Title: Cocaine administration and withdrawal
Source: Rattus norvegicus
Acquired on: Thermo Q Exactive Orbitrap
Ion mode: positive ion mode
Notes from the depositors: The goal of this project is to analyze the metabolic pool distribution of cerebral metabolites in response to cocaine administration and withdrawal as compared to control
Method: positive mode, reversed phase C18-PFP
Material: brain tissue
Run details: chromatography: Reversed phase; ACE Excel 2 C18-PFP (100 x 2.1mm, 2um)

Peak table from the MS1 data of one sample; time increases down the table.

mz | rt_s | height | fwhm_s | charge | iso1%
486.4 | 170 | 1.6e5 | 3 | - | -
550.4 | 170 | 1.5e5 | 2 | - | -
651.9 | 170 | 1.4e5 | 3 | - | -
605.3 | 170 | 1.3e5 | 3 | 1 | 43
510.0 | 170 | 7.3e5 | 2 | - | -
679.3 | 170 | 2.6e5 | 2 | 1 | 51
648.2 | 170 | 1.6e5 | 4 | 1 | 23
698.2 | 170 | 1.5e5 | 3 | - | -
532.6 | 171 | 1.4e5 | 4 | 1 | 19
377.2 | 172 | 4.2e6 | 2 | 1 | 20
890.3 | 172 | 1.4e5 | 2 | 1 | 26
674.6 | 173 | 2.2e5 | 3 | - | -
592.5 | 173 | 9.4e5 | 3 | - | -
506.4 | 173 | 8.6e5 | 2 | - | -
675.0 | 173 | 4.4e5 | 3 | - | -
789.7 | 173 | 3.8e5 | 3 | - | -
570.8 | 173 | 2.4e5 | 3 | - | -
474.2 | 173 | 1.6e5 | 3 | - | -
793.5 | 174 | 3.5e5 | 3 | 1 | 11
667.1 | 174 | 2.3e5 | 2 | - | -
973.0 | 174 | 5.7e5 | 4 | - | -
793.1 | 174 | 5.4e5 | 2 | - | -
634.8 | 174 | 4.7e5 | 3 | 1 | 27
669.8 | 174 | 1.6e5 | 2 | - | -
972.8 | 174 | 4.3e5 | 5 | - | -
811.0 | 174 | 3.2e5 | 3 | - | -
95.8 | 174 | 3.1e5 | 4 | - | -
468.6 | 174 | 1.4e5 | 2 | - | -
567.3 | 175 | 2.7e5 | 4 | - | -
624.2 | 175 | 1.8e5 | 4 | 1 | 42
818.5 | 175 | 2.1e6 | 2 | - | -
655.1 | 175 | 1.4e6 | 2 | 1 | 5
642.0 | 175 | 3.7e5 | 3 | 1 | 9
654.5 | 175 | 2.6e5 | 2 | - | -
546.0 | 175 | 4.6e5 | 3 | - | -
817.8 | 175 | 2.6e5 | 2 | - | -
676.0 | 175 | 1.7e5 | 5 | - | -
877.1 | 176 | 2.7e5 | 2 | - | -
642.6 | 176 | 2.3e5 | 1 | - | -
855.3 | 176 | 1.8e5 | 4 | - | -
755.8 | 176 | 1.6e5 | 3 | 1 | 56
375.2 | 176 | 1.3e5 | 2 | 1 | 33
244.1 | 176 | 1.1e7 | 2 | 1 | 13
246.0 | 176 | 1.0e7 | 2 | 1 | 10
855.9 | 176 | 4.4e5 | 1 | - | -
488.6 | 176 | 3.8e5 | 2 | 1 | 17
513.9 | 176 | 2.3e5 | 3 | 1 | 22
486.6 | 176 | 1.8e5 | 2 | - | -
439.8 | 177 | 1.6e5 | 2 | - | -
440.9 | 177 | 1.5e5 | 1 | - | -
441.9 | 177 | 1.3e5 | 2 | 1 | 32
877.6 | 177 | 7.7e5 | 2 | 1 | 16
702.4 | 177 | 6.4e5 | 3 | - | -
197.1 | 177 | 2.4e5 | 2 | - | -
585.4 | 177 | 1.4e5 | 2 | - | -
196.1 | 178 | 3.3e5 | 2 | - | -
648.0 | 178 | 3.3e5 | 2 | 1 | 19
746.0 | 178 | 1.7e5 | 2 | - | -
599.6 | 178 | 3.0e6 | 2 | - | -
479.8 | 178 | 5.9e5 | 2 | - | -
432.3 | 178 | 5.6e5 | 2 | 1 | 19
647.7 | 178 | 2.7e5 | 3 | 1 | 22
638.9 | 178 | 5.2e5 | 3 | 1 | 14
638.5 | 179 | 7.2e5 | 2 | - | -
850.9 | 179 | 3.3e5 | 3 | - | -
511.0 | 179 | 3.3e5 | 2 | - | -
724.2 | 179 | 1.6e5 | 3 | - | -
632.7 | 179 | 1.4e5 | 3 | 1 | 34
546.6 | 179 | 3.1e5 | 2 | - | -
909.8 | 179 | 1.7e5 | 3 | 1 | 35
682.9 | 180 | 7.2e5 | 2 | 1 | 11
709.0 | 180 | 3.9e5 | 2 | 1 | 14
531.9 | 180 | 1.8e5 | 2 | - | -
910.2 | 180 | 1.7e5 | 3 | - | -
600.6 | 180 | 1.5e5 | 1 | - | -
708.4 | 180 | 1.5e5 | 3 | - | -
352.2 | 180 | 2.3e5 | 2 | 1 | 26
596.1 | 181 | 3.2e6 | 3 | - | -
794.3 | 181 | 1.5e6 | 3 | - | -
477.0 | 181 | 5.4e5 | 2 | - | -
595.3 | 181 | 4.6e5 | 2 | - | -
728.9 | 181 | 1.6e5 | 3 | - | -
590.3 | 181 | 3.0e5 | 3 | - | -
214.1 | 181 | 2.1e5 | 2 | 1 | 22
786.3 | 181 | 2.1e5 | 3 | 1 | 49
787.1 | 181 | 1.5e5 | 3 | - | -
905.0 | 182 | 2.3e5 | 2 | - | -
679.3 | 182 | 6.6e5 | 2 | - | -
237.1 | 182 | 3.6e5 | 2 | 1 | 14
743.9 | 182 | 3.6e5 | 3 | - | -
558.2 | 182 | 3.3e5 | 2 | - | -
543.8 | 182 | 2.7e5 | 3 | 1 | 7
754.1 | 182 | 2.2e5 | 2 | - | -
754.4 | 183 | 4.1e5 | 2 | 1 | 12
905.7 | 183 | 2.1e5 | 2 | - | -
603.7 | 183 | 1.8e5 | 2 | 1 | 34
673.5 | 183 | 1.6e5 | 2 | - | -
713.8 | 183 | 2.4e5 | 2 | 1 | 36
767.4 | 183 | 5.2e5 | 2 | 1 | 9
639.8 | 183 | 2.8e5 | 2 | 1 | 16
959.0 | 183 | 2.0e5 | 2 | 1 | 26
771.0 | 184 | 1.7e6 | 2 | - | -
617.0 | 184 | 4.0e5 | 2 | - | -
770.4 | 184 | 2.7e5 | 1 | - | -
736.2 | 185 | 5.9e5 | 2 | - | -
589.2 | 185 | 2.4e5 | 2 | - | -
591.7 | 185 | 1.9e5 | 2 | - | -
476.3 | 185 | 4.2e5 | 2 | 1 | 22
609.0 | 186 | 2.4e5 | 2 | - | -
761.5 | 186 | 1.4e6 | 2 | - | -
813.5 | 186 | 7.3e5 | 2 | - | -
609.4 | 186 | 5.0e5 | 3 | - | -
95.7 | 186 | 2.2e5 | 5 | - | -
650.9 | 186 | 1.9e5 | 2 | 1 | 13
732.6 | 187 | 5.6e5 | 2 | 1 | 8
376.1 | 187 | 2.7e5 | 2 | 1 | 22
586.3 | 187 | 2.1e5 | 3 | - | -
976.5 | 187 | 1.8e5 | 2 | - | -
160.1 | 188 | 2.8e5 | 2 | - | -
758.0 | 188 | 9.9e5 | 2 | - | -
606.5 | 188 | 4.6e5 | 2 | 1 | 13
795.6 | 188 | 1.6e5 | 2 | 1 | 37
267.1 | 188 | 8.7e5 | 2 | 1 | 18
139.2 | 188 | 6.6e5 | 2 | 1 | 9
823.9 | 188 | 2.9e5 | 1 | 1 | 23
811.5 | 188 | 2.3e5 | 2 | - | -
283.9 | 188 | 1.5e5 | 2 | 1 | 18
234.1 | 189 | 3.0e6 | 2 | 1 | 11
217.1 | 189 | 1.8e6 | 2 | 1 | 11
811.0 | 189 | 2.6e5 | 2 | - | -
449.6 | 189 | 2.4e5 | 2 | 1 | 21
239.1 | 189 | 1.9e5 | 2 | 1 | 13
649.1 | 189 | 1.8e5 | 3 | - | -
757.5 | 189 | 3.9e5 | 2 | - | -
186.1 | 192 | 2.3e5 | 21 | - | -
901.8 | 192 | 2.1e5 | 3 | - | -
520.3 | 192 | 3.3e5 | 2 | 1 | 26
721.9 | 193 | 3.4e5 | 2 | - | -
601.8 | 193 | 1.5e5 | 2 | - | -
902.3 | 193 | 2.1e5 | 3 | - | -
898.3 | 194 | 2.5e5 | 3 | - | -
719.1 | 194 | 3.9e5 | 2 | - | -
599.4 | 194 | 1.5e5 | 3 | - | -
898.9 | 195 | 1.4e5 | 3 | 1 | 15
564.3 | 198 | 2.6e5 | 2 | 1 | 32
151.2 | 201 | 2.0e6 | 2 | 1 | 17
150.2 | 201 | 1.8e5 | 3 | - | -
760.2 | 203 | 1.4e5 | 3 | 1 | 24
608.4 | 203 | 2.2e5 | 2 | 1 | 29
313.2 | 203 | 1.5e5 | 2 | 1 | 26
817.1 | 204 | 1.7e5 | 2 | - | -
184.2 | 205 | 1.5e5 | 2 | - | -
96.8 | 205 | 2.5e6 | 138 | - | -
871.2 | 206 | 1.3e5 | 3 | - | -
470.0 | 207 | 4.6e5 | 2 | 1 | 26
453.4 | 207 | 3.7e5 | 2 | 1 | 28
475.4 | 207 | 1.7e5 | 2 | 1 | 32
469.3 | 207 | 1.4e5 | 1 | - | -
130.2 | 207 | 1.5e5 | 2 | - | -
850.0 | 208 | 2.3e5 | 3 | 1 | 13
335.3 | 208 | 2.2e5 | 2 | - | -
199.0 | 209 | 2.2e6 | 3 | 1 | 17
378.7 | 209 | 3.2e5 | 2 | 1 | 36
597.9 | 209 | 1.5e5 | 3 | 1 | 46
181.2 | 210 | 9.2e6 | 2 | - | -
182.2 | 210 | 2.6e6 | 3 | 1 | 15
360.7 | 210 | 1.3e6 | 1 | - | -
361.8 | 210 | 5.5e5 | 2 | 1 | 30
382.9 | 210 | 3.3e5 | 2 | - | -
596.9 | 210 | 2.3e5 | 2 | - | -
204.2 | 210 | 2.0e5 | 3 | 1 | 18
595.9 | 210 | 1.9e5 | 2 | - | -
737.8 | 210 | 1.8e5 | 2 | - | -
383.9 | 210 | 1.8e5 | 2 | 1 | 24
602.8 | 210 | 1.3e5 | 2 | 1 | 58
198.0 | 210 | 7.4e6 | 2 | - | -
180.3 | 210 | 1.5e6 | 2 | - | -
203.1 | 210 | 7.7e5 | 2 | - | -
377.5 | 210 | 7.1e5 | 3 | - | -
135.2 | 210 | 3.9e5 | 3 | - | -
595.0 | 210 | 2.7e5 | 3 | - | -
197.2 | 211 | 1.6e6 | 1 | - | -
594.0 | 211 | 1.5e5 | 2 | - | -
357.3 | 213 | 3.3e5 | 2 | - | -
389.3 | 213 | 1.6e5 | 2 | - | -
95.9 | 213 | 3.1e5 | 3 | - | -
764.6 | 215 | 1.5e5 | 2 | 1 | 23
829.0 | 216 | 5.8e5 | 2 | 1 | 2
379.4 | 217 | 3.3e5 | 2 | 1 | 5
401.4 | 221 | 3.0e5 | 2 | - | -
95.9 | 221 | 2.8e5 | 6 | - | -
836.8 | 221 | 1.6e5 | 2 | - | -
280.3 | 222 | 2.8e5 | 2 | 1 | 16
151.2 | 224 | 1.5e6 | 2 | 1 | 14
181.9 | 224 | 5.5e5 | 3 | - | -
300.0 | 224 | 4.0e5 | 2 | 1 | 22
168.1 | 224 | 2.0e5 | 3 | - | -
423.4 | 224 | 1.8e5 | 2 | - | -
182.9 | 224 | 1.8e5 | 3 | - | -
150.2 | 224 | 6.1e6 | 2 | - | -
167.0 | 224 | 7.3e5 | 2 | - | -
299.0 | 224 | 6.2e5 | 2 | - | -
298.3 | 224 | 3.8e5 | 3 | - | -
172.1 | 224 | 1.9e5 | 2 | - | -
166.4 | 225 | 1.3e5 | 3 | - | -
378.0 | 225 | 1.5e5 | 2 | 1 | 25
901.0 | 225 | 2.8e5 | 2 | - | -
180.1 | 226 | 6.6e5 | 3 | - | -
163.2 | 226 | 2.3e5 | 3 | - | -
445.3 | 227 | 3.7e5 | 2 | - | -
243.1 | 229 | 4.5e5 | 2 | 1 | 15
171.2 | 229 | 2.2e6 | 3 | 1 | 11
930.3 | 229 | 4.5e5 | 2 | - | -
340.9 | 229 | 1.9e5 | 2 | 1 | 22
929.6 | 230 | 1.6e5 | 3 | - | -
467.4 | 230 | 3.6e5 | 2 | - | -
321.1 | 232 | 1.6e5 | 3 | 1 | 29
96.0 | 233 | 2.6e5 | 7 | - | -
319.0 | 233 | 8.6e5 | 2 | - | -
604.0 | 233 | 6.6e5 | 2 | 1 | 45
603.0 | 233 | 6.4e5 | 2 | - | -
301.2 | 233 | 5.8e5 | 2 | - | -
302.1 | 233 | 4.4e5 | 2 | - | -
320.0 | 233 | 4.3e5 | 3 | - | -
489.4 | 233 | 3.4e5 | 2 | - | -
626.0 | 233 | 1.7e5 | 2 | 1 | 52
303.1 | 233 | 1.5e5 | 2 | 1 | 30
318.1 | 234 | 2.7e5 | 2 | - | -
300.3 | 234 | 1.9e5 | 2 | - | -
196.0 | 234 | 3.0e5 | 3 | - | -
511.4 | 235 | 3.1e5 | 2 | - | -
212.1 | 237 | 2.1e5 | 2 | - | -
306.2 | 237 | 1.5e5 | 3 | 1 | 17
533.4 | 238 | 3.2e5 | 2 | 1 | 10
220.1 | 239 | 1.3e5 | 2 | - | -
366.3 | 240 | 1.2e6 | 2 | 1 | 24
555.3 | 240 | 1.8e5 | 2 | - | -
95.6 | 241 | 1.7e5 | 6 | - | -
768.3 | 242 | 1.3e5 | 2 | - | -
577.5 | 243 | 3.0e5 | 2 | - | -
599.5 | 244 | 2.3e5 | 2 | 1 | 24
621.5 | 246 | 1.8e5 | 2 | - | -
420.4 | 246 | 1.4e5 | 2 | - | -
212.0 | 247 | 6.1e5 | 2 | - | -
139.2 | 247 | 3.4e5 | 2 | 1 | 11
195.2 | 247 | 2.8e5 | 3 | - | -
213.0 | 247 | 1.9e5 | 2 | 1 | 19
846.4 | 248 | 1.5e5 | 3 | - | -
211.3 | 248 | 1.3e5 | 2 | - | -
840.7 | 248 | 1.3e5 | 3 | 1 | 32
435.1 | 249 | 1.4e5 | 2 | 1 | 15
426.3 | 249 | 1.4e5 | 3 | 1 | 38
449.8 | 250 | 1.5e5 | 2 | - | -
464.5 | 252 | 1.8e5 | 2 | - | -
939.3 | 252 | 1.6e5 | 4 | 1 | 40
928.3 | 252 | 1.5e5 | 2 | - | -
933.7 | 253 | 1.8e5 | 2 | - | -
479.2 | 253 | 1.9e5 | 2 | 1 | 8
493.8 | 255 | 2.3e5 | 1 | - | -
508.6 | 256 | 2.5e5 | 2 | - | -
978.2 | 257 | 2.1e5 | 2 | 1 | 89
972.2 | 258 | 6.3e5 | 3 | - | -
966.6 | 258 | 4.2e5 | 2 | - | -
523.2 | 258 | 2.3e5 | 2 | 1 | 9
987.2 | 258 | 1.3e5 | 2 | - | -
977.4 | 258 | 2.0e5 | 3 | - | -
971.6 | 258 | 1.8e5 | 2 | - | -
980.0 | 258 | 1.8e5 | 2 | 1 | 33
181.1 | 259 | 3.6e5 | 3 | - | -
198.1 | 259 | 2.0e5 | 2 | - | -
538.0 | 259 | 2.2e5 | 2 | 1 | 14
90.2 | 260 | 1.3e5 | 159 | - | -
552.6 | 260 | 2.5e5 | 2 | - | -
394.3 | 260 | 1.5e5 | 2 | 1 | 24
567.3 | 261 | 2.7e5 | 2 | - | -
186.1 | 262 | 2.3e5 | 61 | - | -
581.9 | 263 | 2.1e5 | 2 | - | -
920.4 | 263 | 1.5e5 | 3 | - | -
908.9 | 264 | 1.9e5 | 2 | 1 | 36
920.1 | 264 | 1.8e5 | 3 | - | -
914.6 | 264 | 1.6e5 | 3 | - | -
596.5 | 264 | 1.4e5 | 2 | - | -
96.0 | 265 | 3.0e5 | 7 | - | -
611.4 | 265 | 2.1e5 | 2 | - | -
976.8 | 266 | 1.4e5 | 2 | 1 | 36
971.2 | 267 | 1.5e5 | 3 | - | -
982.7 | 267 | 1.3e5 | 2 | 1 | 55
803.5 | 270 | 2.0e5 | 2 | - | -
798.0 | 270 | 1.3e5 | 3 | - | -
809.3 | 270 | 1.3e5 | 3 | - | -
242.0 | 270 | 2.4e6 | 2 | 1 | 16
225.2 | 270 | 1.1e6 | 2 | - | -
247.1 | 270 | 1.3e5 | 2 | 1 | 19
256.1 | 271 | 2.3e5 | 2 | - | -
227.1 | 271 | 5.2e5 | 2 | 1 | 15
209.2 | 271 | 4.0e5 | 2 | - | -
210.2 | 271 | 1.3e5 | 2 | - | -
226.1 | 272 | 1.3e6 | 2 | - | -
199.2 | 272 | 3.7e5 | 2 | 1 | 19
95.5 | 272 | 1.7e5 | 3 | - | -
322.3 | 272 | 4.3e5 | 2 | 1 | 22
408.3 | 275 | 1.2e6 | 2 | 1 | 23
223.1 | 278 | 1.6e5 | 2 | - | -
95.4 | 281 | 1.9e5 | 4 | - | -
256.0 | 283 | 7.1e5 | 2 | 1 | 15
239.1 | 283 | 2.4e5 | 2 | 1 | 21
95.6 | 284 | 1.8e5 | 4 | - | -
158.2 | 285 | 7.1e5 | 2 | 1 | 12
396.0 | 286 | 2.9e5 | 2 | 1 | 16
279.1 | 288 | 2.4e5 | 2 | 1 | 28
984.1 | 290 | 2.3e5 | 4 | - | -
999.7 | 290 | 1.6e5 | 2 | - | -
930.7 | 290 | 1.5e5 | 2 | 1 | 39
225.3 | 293 | 5.5e5 | 2 | 1 | 18
95.9 | 295 | 2.5e5 | 7 | - | -
374.8 | 296 | 2.1e5 | 2 | - | -
209.2 | 298 | 6.8e5 | 2 | 1 | 15
468.1 | 300 | 4.1e5 | 2 | 1 | 31
467.5 | 300 | 1.3e5 | 1 | - | -
195.1 | 303 | 1.3e5 | 3 | - | -
330.0 | 304 | 3.8e5 | 2 | 1 | 18
335.3 | 304 | 1.9e5 | 2 | 1 | 22
234.0 | 304 | 1.6e5 | 3 | 1 | 22
217.1 | 304 | 1.4e5 | 2 | - | -
306.1 | 305 | 7.6e6 | 2 | 1 | 18
289.0 | 305 | 1.7e6 | 2 | 1 | 17
311.3 | 305 | 6.7e5 | 2 | 1 | 19
145.1 | 305 | 1.7e5 | 3 | - | -
333.9 | 305 | 1.6e5 | 2 | - | -
288.4 | 305 | 2.5e5 | 3 | - | -
284.0 | 306 | 1.3e5 | 2 | - | -
540.1 | 307 | 3.7e5 | 2 | 1 | 33
341.9 | 307 | 3.7e5 | 2 | 1 | 26
325.1 | 307 | 1.4e5 | 2 | - | -
277.8 | 308 | 2.7e5 | 2 | - | -
229.2 | 308 | 1.6e5 | 2 | 1 | 22
246.1 | 308 | 2.1e5 | 2 | 1 | 18
196.8 | 308 | 1.4e5 | 18 | - | -
95.9 | 309 | 1.6e5 | 7 | - | -
260.1 | 309 | 2.8e5 | 1 | 1 | 22
354.3 | 309 | 1.3e5 | 2 | 1 | 28
324.4 | 310 | 2.1e6 | 2 | 1 | 21
323.3 | 310 | 2.4e5 | 3 | - | -
346.3 | 310 | 2.0e5 | 2 | 1 | 27
332.0 | 311 | 6.9e5 | 2 | 1 | 18
337.3 | 311 | 3.7e5 | 2 | 1 | 18
612.2 | 312 | 1.6e5 | 2 | 1 | 39
426.2 | 312 | 1.4e5 | 2 | 1 | 44
342.0 | 312 | 1.3e5 | 2 | - | -
284.1 | 314 | 1.8e5 | 2 | 1 | 29
164.9 | 314 | 1.5e5 | 26 | - | -
361.1 | 315 | 5.4e6 | 2 | 1 | 19
383.4 | 315 | 2.4e6 | 2 | 1 | 20
279.1 | 315 | 4.0e5 | 3 | 1 | 20
330.0 | 315 | 3.2e5 | 2 | 1 | 27
313.1 | 315 | 1.5e5 | 2 | - | -
289.1 | 315 | 1.5e5 | 2 | - | -
378.2 | 316 | 1.6e7 | 2 | 1 | 20
335.3 | 316 | 1.4e5 | 2 | 1 | 22
334.1 | 316 | 3.1e5 | 2 | - | -
339.3 | 316 | 1.6e5 | 2 | - | -
272.1 | 316 | 1.4e5 | 2 | - | -
87.1 | 318 | 5.0e5 | 38 | 1 | 7
198.9 | 318 | 1.9e5 | 26 | - | -
102.2 | 320 | 5.0e5 | 7 | - | -
290.0 | 320 | 2.4e5 | 3 | 1 | 29
206.2 | 320 | 1.7e5 | 2 | 1 | 18
186.1 | 321 | 1.6e5 | 7 | - | -
492.0 | 323 | 2.3e5 | 3 | 1 | 38
450.2 | 323 | 1.8e7 | 2 | 1 | 24
433.1 | 323 | 6.5e6 | 2 | 1 | 21
455.4 | 323 | 4.6e6 | 2 | 1 | 23
237.1 | 323 | 1.4e5 | 2 | 1 | 17
102.2 | 326 | 4.6e5 | 5 | - | -
186.2 | 326 | 1.3e5 | 5 | - | -
394.2 | 328 | 2.4e5 | 2 | 1 | 31
522.3 | 329 | 1.3e7 | 2 | 1 | 28
527.5 | 329 | 3.9e6 | 2 | 1 | 27
505.2 | 329 | 3.6e6 | 2 | 1 | 29
280.3 | 329 | 2.0e5 | 2 | - | -
281.2 | 329 | 1.6e5 | 2 | 1 | 32
564.1 | 329 | 2.1e5 | 2 | 1 | 30
370.2 | 330 | 1.8e5 | 2 | 1 | 41
346.2 | 332 | 1.8e5 | 2 | 1 | 28
396.2 | 334 | 3.9e5 | 2 | 1 | 27
594.3 | 335 | 9.1e6 | 2 | 1 | 32
599.6 | 335 | 2.2e6 | 2 | 1 | 35
577.2 | 335 | 1.5e6 | 2 | 1 | 34
480.3 | 335 | 2.0e5 | 2 | 1 | 24
576.6 | 335 | 1.8e5 | 3 | - | -
372.2 | 335 | 4.0e5 | 2 | 1 | 19
666.4 | 340 | 6.4e6 | 2 | 1 | 36
671.6 | 340 | 2.1e6 | 2 | 1 | 36
649.2 | 340 | 7.2e5 | 2 | 1 | 35
344.4 | 340 | 1.3e5 | 2 | - | -
348.2 | 341 | 3.2e5 | 2 | 1 | 23
353.4 | 341 | 1.5e5 | 2 | 1 | 32
322.2 | 341 | 1.3e5 | 2 | 1 | 31
374.1 | 343 | 8.0e5 | 2 | 1 | 25
379.4 | 343 | 2.5e5 | 2 | 1 | 28
